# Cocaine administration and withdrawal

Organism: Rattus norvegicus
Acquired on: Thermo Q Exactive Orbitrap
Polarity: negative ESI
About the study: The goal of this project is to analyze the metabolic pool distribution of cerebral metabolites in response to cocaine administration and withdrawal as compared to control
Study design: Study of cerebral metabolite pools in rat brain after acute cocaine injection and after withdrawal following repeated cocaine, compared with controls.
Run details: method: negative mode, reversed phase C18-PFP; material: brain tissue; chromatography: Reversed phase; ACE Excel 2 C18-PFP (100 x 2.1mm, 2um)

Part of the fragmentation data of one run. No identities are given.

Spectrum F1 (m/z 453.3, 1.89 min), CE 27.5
221.1 : 59; 231.1 : 999; 337.1 : 70; 435.3 : 40

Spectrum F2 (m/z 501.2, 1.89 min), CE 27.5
179.0 : 46; 226.0 : 74; 227.0 : 77; 254.0 : 129; 255.1 : 100; 272.1 : 999; 273.0 : 849; 274.1 : 110

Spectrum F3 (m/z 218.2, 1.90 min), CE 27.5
174.1 : 999; 175.1 : 104

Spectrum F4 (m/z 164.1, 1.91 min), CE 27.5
147.0 : 999; 164.0 : 368

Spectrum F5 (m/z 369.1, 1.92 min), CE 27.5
190.1 : 197; 202.0 : 56; 207.0 : 122; 243.0 : 91; 259.0 : 144; 261.0 : 390; 272.9 : 43; 279.0 : 400; 321.0 : 82; 333.1 : 767; 351.0 : 999; 352.1 : 107; 369.1 : 84

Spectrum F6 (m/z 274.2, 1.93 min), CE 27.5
192.1 : 58; 194.0 : 999; 195.1 : 59

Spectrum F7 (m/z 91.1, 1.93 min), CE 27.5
59.0 : 65; 71.0 : 89; 89.0 : 34; 90.9 : 999

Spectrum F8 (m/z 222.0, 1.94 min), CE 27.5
178.0 : 999

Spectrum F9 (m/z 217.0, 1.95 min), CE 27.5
79.9 : 59; 80.9 : 149; 137.0 : 999; 138.0 : 58; 217.0 : 116

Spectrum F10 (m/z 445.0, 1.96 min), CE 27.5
178.1 : 431; 222.0 : 999

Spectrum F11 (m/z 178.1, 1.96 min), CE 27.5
58.0 : 85; 119.0 : 19; 178.0 : 999

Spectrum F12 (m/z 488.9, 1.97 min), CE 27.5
178.2 : 527; 222.0 : 999

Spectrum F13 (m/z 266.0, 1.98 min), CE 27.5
130.1 : 47; 134.0 : 999; 205.2 : 137; 222.0 : 115; 223.2 : 48

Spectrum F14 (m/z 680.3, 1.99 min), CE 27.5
194.1 : 88; 220.9 : 162; 341.0 : 53; 383.1 : 219; 407.2 : 176; 484.4 : 77; 485.1 : 999; 486.1 : 133; 586.0 : 207; 625.9 : 43; 634.6 : 56; 663.1 : 162; 671.7 : 89

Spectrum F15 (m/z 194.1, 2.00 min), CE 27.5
120.9 : 112; 149.0 : 999; 150.0 : 75; 166.1 : 59; 179.1 : 311; 194.0 : 618

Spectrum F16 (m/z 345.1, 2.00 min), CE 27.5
263.1 : 176; 265.1 : 999; 266.1 : 127

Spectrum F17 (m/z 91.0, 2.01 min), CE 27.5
58.9 : 77; 70.9 : 60; 88.9 : 36; 90.9 : 999

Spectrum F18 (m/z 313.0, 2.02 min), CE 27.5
233.1 : 999; 234.1 : 119

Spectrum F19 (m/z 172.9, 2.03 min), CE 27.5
79.9 : 33; 92.9 : 125; 109.0 : 16; 146.1 : 338; 154.0 : 32; 172.9 : 999

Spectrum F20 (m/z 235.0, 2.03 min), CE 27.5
74.0 : 82; 160.0 : 999; 191.1 : 546

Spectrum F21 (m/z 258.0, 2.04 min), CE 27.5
80.9 : 67; 178.1 : 999; 179.0 : 87

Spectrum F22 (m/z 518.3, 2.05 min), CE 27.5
194.0 : 999

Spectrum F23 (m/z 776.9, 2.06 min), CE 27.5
258.0 : 999; 518.3 : 42

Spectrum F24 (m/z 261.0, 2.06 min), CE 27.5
217.1 : 999

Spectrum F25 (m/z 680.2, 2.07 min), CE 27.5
194.1 : 168; 221.1 : 163; 338.2 : 122; 383.1 : 171; 407.2 : 450; 408.2 : 68; 425.1 : 40; 485.2 : 999; 486.2 : 94

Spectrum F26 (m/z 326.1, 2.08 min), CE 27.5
164.0 : 156; 236.0 : 999; 266.0 : 55; 278.0 : 518; 308.1 : 50

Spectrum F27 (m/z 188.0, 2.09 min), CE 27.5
144.1 : 999

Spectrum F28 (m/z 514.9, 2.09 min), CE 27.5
164.1 : 66; 188.0 : 999; 236.1 : 114; 278.2 : 51; 326.0 : 787

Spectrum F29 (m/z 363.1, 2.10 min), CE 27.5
222.0 : 100; 237.0 : 999; 238.0 : 123; 280.9 : 51; 283.1 : 137

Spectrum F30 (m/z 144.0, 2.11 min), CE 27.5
99.0 : 10; 125.0 : 12; 144.0 : 999
